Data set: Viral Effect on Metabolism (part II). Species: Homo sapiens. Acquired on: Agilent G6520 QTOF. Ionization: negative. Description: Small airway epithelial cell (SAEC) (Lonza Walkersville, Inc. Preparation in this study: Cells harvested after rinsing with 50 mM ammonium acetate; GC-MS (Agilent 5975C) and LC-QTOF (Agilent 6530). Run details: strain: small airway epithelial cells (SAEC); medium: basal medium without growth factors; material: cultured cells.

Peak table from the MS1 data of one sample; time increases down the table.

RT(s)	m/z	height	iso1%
1223	192.916	1.6e3	-
1223	59.019	1.3e3	-
1226	392.901	1.0e3	-
1226	158.926	1.0e3	-
1227	263.036	1.0e3	-
1229	247.054	2.5e3	-
1229	591.340	1.1e3	-
1229	365.241	1.0e3	-
1230	134.970	1.2e3	-
1230	418.248	9.9e2	-
1231	476.335	2.0e3	46
1231	192.070	9.9e2	-
1232	499.269	9.8e2	48
1233	210.919	2.1e3	-
1233	435.285	2.0e3	-
1233	220.888	1.4e3	-
1235	473.279	2.0e3	-
1236	461.289	1.3e3	34
1236	409.281	1.0e3	-
1236	335.902	9.7e2	-
1237	249.023	2.0e3	-
1237	607.379	1.6e3	-
1238	463.286	1.4e3	-
1239	582.369	1.5e3	-
1239	198.955	1.3e3	-
1239	583.340	1.2e3	-
1239	432.266	9.8e2	-
1240	122.968	3.0e3	-
1240	143.107	1.4e3	-
1240	391.253	1.1e3	-
1240	325.016	9.9e2	-
1242	116.072	1.1e3	-
1243	271.024	9.8e2	-
1245	204.913	1.9e3	-
1245	186.981	1.2e3	-
1246	276.222	1.6e3	-
1247	477.330	9.9e2	-
1248	449.289	2.3e3	-
1248	318.261	1.6e3	27
1248	423.275	1.5e3	37
1249	234.923	1.5e3	-
1250	408.281	3.0e3	-
1250	257.925	1.5e3	-
1250	171.138	1.5e3	-
1250	463.293	1.2e3	-
1250	365.238	1.1e3	-
1251	167.024	1.6e3	-
1251	450.315	1.6e3	-
1251	257.923	1.5e3	-
1251	391.248	1.1e3	-
1251	176.982	9.8e2	-
1252	157.123	2.0e3	-
1252	198.957	1.5e3	-
1252	263.036	1.1e3	-
1252	270.882	9.7e2	-
1254	599.377	1.3e3	-
1255	134.972	1.4e3	-
1257	489.279	1.1e3	-
1258	365.231	1.2e3	-
1261	247.053	2.2e3	-
1263	565.938	1.8e3	-
1263	957.969	1.1e3	-
1264	581.922	1.6e3	-
1264	463.988	1.5e3	-
1265	559.937	2.7e3	14
1265	158.924	1.0e3	-
1266	247.055	2.4e3	-
1266	253.072	9.8e2	-
1266	463.284	9.7e2	49
1267	442.015	3.2e3	9
1267	176.930	1.9e3	-
1267	432.263	1.0e3	-
1267	605.995	9.7e2	-
1270	227.202	1.2e3	-
1270	365.239	9.8e2	-
1271	435.285	2.2e3	35
1271	257.923	1.3e3	-
1271	123.034	1.2e3	-
1272	297.202	9.8e2	-
1273	288.913	1.1e3	-
1273	448.270	1.1e3	-
1276	432.267	1.1e3	-
1278	263.037	1.2e3	-
1278	209.071	1.1e3	-
1278	356.993	9.9e2	-
1280	249.023	2.2e3	-
1282	174.059	1.4e3	-
1283	143.107	1.3e3	-
1283	271.021	1.1e3	-
1285	461.287	1.2e3	-
1285	463.288	1.1e3	34
1285	220.887	1.0e3	-
1286	257.925	1.8e3	-
1286	176.980	1.3e3	-
1287	193.054	1.9e3	-
1289	440.870	1.3e3	-
1290	459.310	1.7e3	-
1290	288.909	1.3e3	-
1293	263.037	1.4e3	-
1294	271.026	1.0e3	-
